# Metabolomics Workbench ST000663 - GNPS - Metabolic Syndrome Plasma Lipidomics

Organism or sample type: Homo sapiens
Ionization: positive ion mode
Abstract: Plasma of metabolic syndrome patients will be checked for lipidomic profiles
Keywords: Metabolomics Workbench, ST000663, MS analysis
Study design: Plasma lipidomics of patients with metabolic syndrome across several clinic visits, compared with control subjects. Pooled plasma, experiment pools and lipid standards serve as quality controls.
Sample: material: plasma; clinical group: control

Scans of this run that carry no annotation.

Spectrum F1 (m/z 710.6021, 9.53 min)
strong (>30%): 633.5211
medium (5-30%): 577.4542
weak (<5%): 219.1720 311.1623 341.2021 413.3723 521.3925 575.4484

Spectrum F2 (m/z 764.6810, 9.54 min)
strong (>30%): 493.4210 764.6709
medium (5-30%): 465.3893 467.4075 491.4005 519.4357 521.4512 547.4664 575.4991 579.5313
weak (<5%): 102.1281 184.0712 209.1841 237.2188 549.4733 549.4945 578.5072 747.6395 747.6658

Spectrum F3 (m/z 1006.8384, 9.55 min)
strong (>30%): 1006.8282
medium (5-30%): 59.0633 88.1125
weak (<5%): 220.1766 861.5685

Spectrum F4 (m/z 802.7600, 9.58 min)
strong (>30%): 184.0724 505.4211 507.4384 599.5051 601.5177 784.5851 802.7569
medium (5-30%): 480.4239 493.4194 503.4116 507.4667 517.4163 517.4353 520.5086 521.4630 521.4785 522.5211 531.4333 531.4583 533.4528 535.4655 540.5367 543.4349 543.4581 545.4512 559.4698 561.4854 571.4694 573.4816 585.4948 619.4782 743.4821 767.6442 784.7368 784.7864 785.6630

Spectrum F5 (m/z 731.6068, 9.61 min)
strong (>30%): 731.6086
medium (5-30%): 184.0728 489.3926

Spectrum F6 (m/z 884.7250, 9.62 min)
strong (>30%): 573.4788 575.4973 884.7239
medium (5-30%): 549.4814 577.5136 625.5131 867.7014
weak (<5%): 313.2674 587.4606 597.4761 599.5003 601.5170 611.4664 849.6949

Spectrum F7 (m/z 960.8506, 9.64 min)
strong (>30%): 649.5150 960.8383
medium (5-30%): 88.1133 613.4757 615.4957 625.5142 647.4971 651.5289 943.7289
weak (<5%): 339.2859 615.5116 623.4863 623.5082 639.5085 661.4714 673.5170 900.7515 925.7238 925.7955 943.6200 943.7648 943.7953

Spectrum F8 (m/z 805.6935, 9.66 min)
strong (>30%): 805.6922
medium (5-30%): 59.0623 746.4691 788.6776 795.6378
weak (<5%): 184.0723 414.2563 414.2683 415.2654 505.4147 519.4443 545.4496 602.5193 604.5339 622.4561 622.4801 667.4611 745.4255 745.4949 787.5622

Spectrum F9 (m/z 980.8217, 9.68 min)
strong (>30%): 963.7197
medium (5-30%): 291.2306 655.4856
weak (<5%): 347.2582

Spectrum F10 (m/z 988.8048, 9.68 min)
strong (>30%): 510.3625 511.3689 953.7572 956.7397 988.8138
medium (5-30%): 88.1143 467.3437 468.3534 525.3636 526.3532 655.4943 923.5620 925.5370 928.5192 941.7137 953.6080 953.8215 963.7147 971.7453
weak (<5%): 291.2194 428.3652 429.3619 486.3654 511.3369 619.5436 667.5121

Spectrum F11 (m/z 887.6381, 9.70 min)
strong (>30%): 576.5062 887.6486
medium (5-30%): 574.4911 575.4991 588.4672 599.5006 600.5033 601.5121 602.5132 870.7215
weak (<5%): 88.1119 184.0732 339.2836 339.3070 551.4887 572.4771 573.4984 574.4681 575.5457 578.5138 590.4694 601.5336 603.5471 616.4827 687.5679 786.5659 786.6064 800.6887 852.5725 870.6843 870.7490

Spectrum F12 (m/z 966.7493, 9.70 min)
strong (>30%): 966.7423
medium (5-30%): 621.4818 647.4937
weak (<5%): 201.1631 293.2267 311.2377 335.2534 337.2723 385.2742 645.4830 669.4792 671.4866 949.7240 949.7781

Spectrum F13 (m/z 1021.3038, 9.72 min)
strong (>30%): 1021.2930
weak (<5%): 59.0623 77.0407 102.1278 519.3676 602.5820 837.7732 961.7927 1002.8235 1002.8717

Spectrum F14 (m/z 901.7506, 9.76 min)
strong (>30%): 901.7442
medium (5-30%): 869.7092
weak (<5%): 59.0635 59.0731 102.1289 184.0719 219.1769 289.2145 311.2564 571.4615 573.4532 573.4919 577.4836 591.5121 595.4799 597.4773 599.4833 619.5208 621.4825 814.6343 828.4892 841.6828 884.5945 884.6573 884.6929

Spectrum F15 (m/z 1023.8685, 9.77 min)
strong (>30%): 1023.8719
medium (5-30%): 184.0733 445.3693
weak (<5%): 59.0608 125.0001 199.1376 429.3635 488.3938 503.4179 546.4357 621.4983 657.4337 846.6793 847.6960 902.6808 902.7190 941.6624 963.5901 970.7421 971.7067 979.6029 1005.7104

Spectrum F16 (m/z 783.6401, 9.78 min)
strong (>30%): 783.6369
medium (5-30%): 184.0729
weak (<5%): 59.0628 185.0770 527.4067 600.5135 693.5761 724.4843 766.6343 781.1156

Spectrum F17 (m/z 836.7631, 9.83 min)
strong (>30%): 549.4816 577.5154 836.7536
medium (5-30%): 88.1136
weak (<5%): 184.0744 521.4532 523.4656 551.4988 563.4523 575.4991 605.5451 819.6955 834.1208

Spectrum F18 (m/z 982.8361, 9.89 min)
strong (>30%): 965.7255
medium (5-30%): 88.1132 291.2305 292.2346 429.3725 637.4968 656.4800 657.4975 823.6754 824.6954 897.6815 900.6929 900.7286 924.6971 950.7820
weak (<5%): 430.3927 445.3572 446.3624 601.5245 687.5684 797.6530 824.6611 871.6678 897.7253 964.9033 965.6356 979.6743

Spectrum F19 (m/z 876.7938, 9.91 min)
strong (>30%): 102.1283 876.7892
medium (5-30%): 577.5073 603.5381
weak (<5%): 60.0841 88.1140 101.1115 184.0734 547.4812 549.4982 563.5037 565.4810 565.5050 567.5150 573.4916 574.4705 575.4722 575.5031 577.5269 579.4521 579.5296 589.5236 603.4686 620.4683 620.5361 789.5925 789.6520 832.6172 841.6963 859.6711 859.6964 859.7305 859.7690 873.8683 873.9500

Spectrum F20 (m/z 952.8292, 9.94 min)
strong (>30%): 952.8198
medium (5-30%): 102.1285 845.5424 935.7214
weak (<5%): 60.0810 88.1110 152.1076 291.2252 291.2531 549.4814 550.4843 601.5016 611.2755 639.2913 650.5092 672.4782 758.5624 823.6862 863.5522 905.6533 935.6859

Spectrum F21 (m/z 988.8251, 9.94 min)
strong (>30%): 988.8184
medium (5-30%): 88.1134
weak (<5%): 243.2076 526.3608 543.3735 544.3557 599.5096 653.5591 677.5475 893.5005 907.5082 907.5369 907.5592 925.5161 925.5325 953.5878 953.8340 971.6115 971.6699 971.7458 971.7777

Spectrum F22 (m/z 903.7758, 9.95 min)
strong (>30%): 102.1284
medium (5-30%): 59.0637 103.0890 103.1322 886.6802 886.7125 901.3851
weak (<5%): 88.1096 184.0699 545.4574 549.4696 591.5304 592.5435 601.5110 623.4044 625.5028 797.6616 816.6852 843.6874 886.7944

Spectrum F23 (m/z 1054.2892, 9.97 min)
strong (>30%): 1054.2867
medium (5-30%): 184.0720 281.0501 355.0688 429.0868 503.1038
weak (<5%): 88.1152 185.0763 186.0808 207.0242 221.0817 239.0930 295.1100 299.0576 299.0678 341.0141 359.0319 369.1208 415.0298 415.0440 445.3575 445.3841 446.3669 577.1209 769.6356 771.6622 799.1550 1037.2362 1037.3109 1050.8732

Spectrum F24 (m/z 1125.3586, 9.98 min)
strong (>30%): 1125.3721
medium (5-30%): 88.1135 184.0665 1037.8655 1051.9258 1106.9401
weak (<5%): 102.1273 228.2664 717.7408 824.6702

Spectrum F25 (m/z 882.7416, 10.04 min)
strong (>30%): 882.7441
medium (5-30%): 549.4857 561.4840 563.4969 573.4820 585.4843 597.4832 599.5015 865.7125
weak (<5%): 197.0807 198.0836 201.1659 203.1792 217.1933 243.2136 261.2192 287.2393 299.2500 311.2551 535.4691 559.4741 571.4688 575.4981 583.4633 587.4942 589.5070 601.5120 609.4891 611.4962 623.4995 625.5051 637.5197 847.7184 847.7434 864.8166 879.9208

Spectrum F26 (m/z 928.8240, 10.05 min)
strong (>30%): 928.8215
medium (5-30%): 102.1284 911.7198
weak (<5%): 60.0816 88.1140 291.2292 577.5226 599.4970 603.5185 603.5593 604.5431 616.5447 617.5245 617.5403 619.5742 625.5096 647.4885 747.4815 831.5205 835.5409 849.5153 865.5889 877.5949 893.6151 910.8323 910.8542 911.6572

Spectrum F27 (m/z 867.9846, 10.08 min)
strong (>30%): 88.1129 535.4834 578.5155 579.5202 580.5324
medium (5-30%): 89.1173 90.1180 116.1418 492.4160 521.4421 523.4617 533.4585 535.4592 535.4688 537.4792 537.5003 550.4811 551.5147 552.4846 552.5051 559.4686 561.4783 573.4614 573.4926 575.5045 577.5148 587.5045 593.5258 594.5163 607.5302 607.5754 608.5395 780.5454 780.5730 850.7443 850.8340

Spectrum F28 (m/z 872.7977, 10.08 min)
strong (>30%): 573.4814 574.4877 575.4938 576.5031 577.5071 598.4871 599.4922 855.7297
medium (5-30%): 261.2199 572.4707 597.4847 600.5006 601.5069 837.7167
weak (<5%): 243.2101 262.2237 263.2328 313.2726 314.2778 337.2728 338.2749 339.2820 549.4769 551.4897 571.4661 578.5170 579.5199 602.5199 603.5269 627.5179 854.7285 869.9413

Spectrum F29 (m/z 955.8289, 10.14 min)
strong (>30%): 955.8381
medium (5-30%): 102.1284
weak (<5%): 86.0648 88.1137 103.1313 626.5171 797.6389 821.7418 906.7480 938.7287 938.7791

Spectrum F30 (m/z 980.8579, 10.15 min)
strong (>30%): 102.1284 963.7147 980.8519
medium (5-30%): 655.4860
weak (<5%): 88.1150 291.2285 430.3847 445.3603

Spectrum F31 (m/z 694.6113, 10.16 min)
strong (>30%): 579.5308 694.6171
medium (5-30%): 265.2514 457.3637 677.5847
weak (<5%): 135.0863 153.0908 393.3077 597.5012 677.5529

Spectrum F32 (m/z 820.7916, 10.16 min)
strong (>30%): 521.4536 523.4689 547.4683 549.4849 575.4996 577.5152
medium (5-30%): 603.5322 803.7064
weak (<5%): 211.2052 239.2368 263.2373 313.2729 519.4378 818.0928

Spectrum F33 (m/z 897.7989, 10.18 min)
strong (>30%): 575.4995 576.5041 600.5023 624.5040 880.7402
medium (5-30%): 203.1789 269.2260 287.2366 313.2720 337.2735 549.4810 550.4874 574.4869 577.5149 578.5198 597.4839 598.4879 599.5009 601.5150 602.5192 604.5307 623.5006 625.5127 626.5192 862.7290
weak (<5%): 270.2294 288.2405 311.2560 314.2753 338.2766 339.2880 340.2904 573.4842 603.5300 652.5323 894.8794

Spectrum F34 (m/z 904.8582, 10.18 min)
strong (>30%): 102.1286
medium (5-30%): 575.5031 576.5062 577.5087 600.4986 624.4990 887.7238
weak (<5%): 313.2729 550.4931 578.5047 599.4941 601.5078 602.5097 603.5304 623.5115 626.5034 626.5254 886.8410 887.7701

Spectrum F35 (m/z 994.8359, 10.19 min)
strong (>30%): 994.8429
medium (5-30%): 88.1139 429.3685 430.3767 445.3678
weak (<5%): 89.1184 116.1442 427.3597 517.4836 533.4741 549.4782 576.5059 576.5172 846.7619 851.7219 892.6291 907.7370 951.7258 977.8052 991.6734

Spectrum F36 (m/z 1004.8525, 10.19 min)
strong (>30%): 1004.8548
medium (5-30%): 88.1154 102.1288 575.4993
weak (<5%): 100.1141 163.0911 575.4689 602.5035 650.5506 846.7465 900.6926 944.7220 987.7601

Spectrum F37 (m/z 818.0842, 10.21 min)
strong (>30%): 518.5296
medium (5-30%): 252.2656 800.7611 800.7958
weak (<5%): 184.0714 519.4866 537.4765 544.5253 544.5441 546.5494 546.5673

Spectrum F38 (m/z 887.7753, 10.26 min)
strong (>30%): 887.7722
medium (5-30%): 573.4832 575.4971 577.5114 599.4969 601.5112 786.6039 855.7355
weak (<5%): 59.0633 184.0760 239.2327 245.2274 263.2368 311.2538 313.2740 337.2746 525.4618 543.4423 549.4834 553.5067 564.5049 565.5004 566.4991 566.5190 576.4969 577.0667 589.5145 590.5129 605.5027 614.5229 627.5333 837.7148 869.8204 870.7396 870.8044 872.7532

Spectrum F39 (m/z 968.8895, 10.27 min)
strong (>30%): 88.1137
weak (<5%): 575.4998 599.4965

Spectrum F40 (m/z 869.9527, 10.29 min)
strong (>30%): 782.5619
medium (5-30%): 88.1127 184.0708 535.4704 537.4775 549.4733 561.4697 563.5001 575.5037 577.5121 589.5175 598.5741 598.6072 768.5684 852.7980 852.8124
weak (<5%): 184.0804 233.1883 250.2480 554.5261 561.4888 567.4977 572.5565
